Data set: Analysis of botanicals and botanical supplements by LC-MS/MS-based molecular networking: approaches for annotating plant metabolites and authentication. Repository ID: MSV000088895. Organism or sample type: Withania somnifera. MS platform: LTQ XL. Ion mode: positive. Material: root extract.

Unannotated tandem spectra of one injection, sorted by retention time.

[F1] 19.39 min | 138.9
68.8 2
80.9 7
82.9 3
92.9 8
94.9 16
96.9 40
97.9 21
110.9 17
121.0 100
139.0 11

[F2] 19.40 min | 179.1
94.9 8
109.0 8
118.9 12
121.0 23
122.9 16
133.1 16
136.9 100
137.8 18
151.0 21
161.0 70

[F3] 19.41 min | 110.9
54.9 2
68.8 21
82.7 15
90.2 100
92.9 11
99.2 13
110.9 19

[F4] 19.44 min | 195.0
109.0 29
125.0 17
135.0 26
137.0 32
139.0 19
149.0 55
151.0 27
152.9 41
167.0 46
177.0 100

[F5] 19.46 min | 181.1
109.0 7
120.9 27
123.0 56
135.0 35
137.0 10
139.0 48
139.8 33
153.0 15
160.1 7
163.1 100

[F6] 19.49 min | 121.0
78.8 16
90.7 1
92.9 100
104.9 45
119.0 1
120.9 54

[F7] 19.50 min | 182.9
109.0 16
113.0 15
121.0 7
122.9 75
125.0 22
136.9 26
140.9 10
141.8 45
154.9 27
165.0 100

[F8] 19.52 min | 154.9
80.9 5
94.9 15
96.9 8
108.9 44
110.8 16
113.1 22
113.8 100
122.9 4
126.9 9
137.0 57

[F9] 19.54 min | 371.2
240.1 3
268.3 36
282.5 6
283.3 6
310.1 4
311.1 3
325.1 4
330.1 3
353.2 29
355.1 100

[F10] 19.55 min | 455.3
235.1 7
261.1 11
263.1 14
279.1 6
281.2 6
289.2 9
373.3 11
401.2 22
419.2 73
437.3 100

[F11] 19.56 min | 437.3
261.2 7
263.1 12
265.1 6
289.1 10
299.1 16
307.2 6
383.3 7
391.3 10
401.2 28
419.2 100

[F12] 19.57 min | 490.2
261.2 5
263.2 20
289.1 11
373.2 4
383.3 4
401.2 30
419.3 56
437.3 36
454.7 14
455.3 100

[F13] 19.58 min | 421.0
196.9 11
249.2 10
250.0 14
262.1 18
263.2 24
264.2 28
290.2 14
374.2 33
402.2 100
403.2 40

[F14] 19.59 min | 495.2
221.2 11
343.3 14
407.2 12
433.1 9
435.4 12
437.2 30
442.7 9
449.3 9
477.3 100
480.1 11

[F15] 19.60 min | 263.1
170.9 17
195.0 14
205.1 11
221.1 45
230.1 11
234.1 20
235.0 57
245.1 76
248.2 100
263.1 13

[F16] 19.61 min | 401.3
245.1 34
247.2 16
261.0 37
263.2 23
271.1 11
287.1 13
289.1 100
291.0 10
373.2 12
383.3 85

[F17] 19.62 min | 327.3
98.9 17
167.1 18
215.0 19
266.2 18
267.2 22
281.0 34
282.2 40
291.1 29
309.1 100
327.3 23

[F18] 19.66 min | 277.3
122.9 17
165.1 7
177.0 14
217.2 11
219.1 13
221.0 9
231.0 7
235.1 100
249.1 7
259.0 50

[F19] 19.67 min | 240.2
80.8 11
83.0 19
94.8 87
109.0 100
122.9 23
182.9 78
199.0 19
211.6 17
222.1 30
240.1 84

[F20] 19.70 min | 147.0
105.0 13
105.8 100
116.9 1
118.9 39
126.1 3
128.9 5
129.9 1
146.9 12

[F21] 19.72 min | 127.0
56.8 6
68.8 2
70.8 2
80.9 4
82.9 8
84.9 17
98.9 20
109.0 100
126.9 4

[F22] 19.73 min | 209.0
125.0 19
135.0 20
148.9 18
150.9 21
153.1 73
163.0 21
166.9 22
167.9 22
181.2 27
190.9 100

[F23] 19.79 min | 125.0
66.9 1
68.8 4
78.8 3
80.9 7
82.8 19
94.8 1
96.9 63
106.9 100
124.9 17

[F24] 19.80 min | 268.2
81.0 21
94.8 63
109.0 25
122.9 28
137.0 22
193.1 18
211.0 48
227.0 36
250.2 100
268.3 61

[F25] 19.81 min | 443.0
199.1 23
255.1 33
329.0 21
383.3 37
385.4 20
397.3 26
424.5 50
425.2 100
435.3 25
436.8 29

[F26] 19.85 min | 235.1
161.0 12
175.1 19
177.0 18
178.9 59
189.0 39
192.9 15
194.0 22
199.2 8
207.1 9
217.0 100

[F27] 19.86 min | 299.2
98.9 45
238.2 23
239.1 27
253.1 28
254.2 61
262.2 21
263.3 27
268.2 67
281.2 100
282.3 25

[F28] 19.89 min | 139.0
68.9 4
80.9 6
82.8 6
93.0 9
94.9 14
96.9 52
97.8 23
110.9 26
121.0 100
139.0 13

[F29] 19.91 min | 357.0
268.0 2
269.0 13
287.1 2
296.2 100
297.2 2
299.1 2
316.3 2
325.1 2
339.1 12
346.3 2

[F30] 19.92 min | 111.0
54.9 3
68.8 19
82.9 7
90.2 100
90.9 4
92.8 14
99.3 12
110.9 16
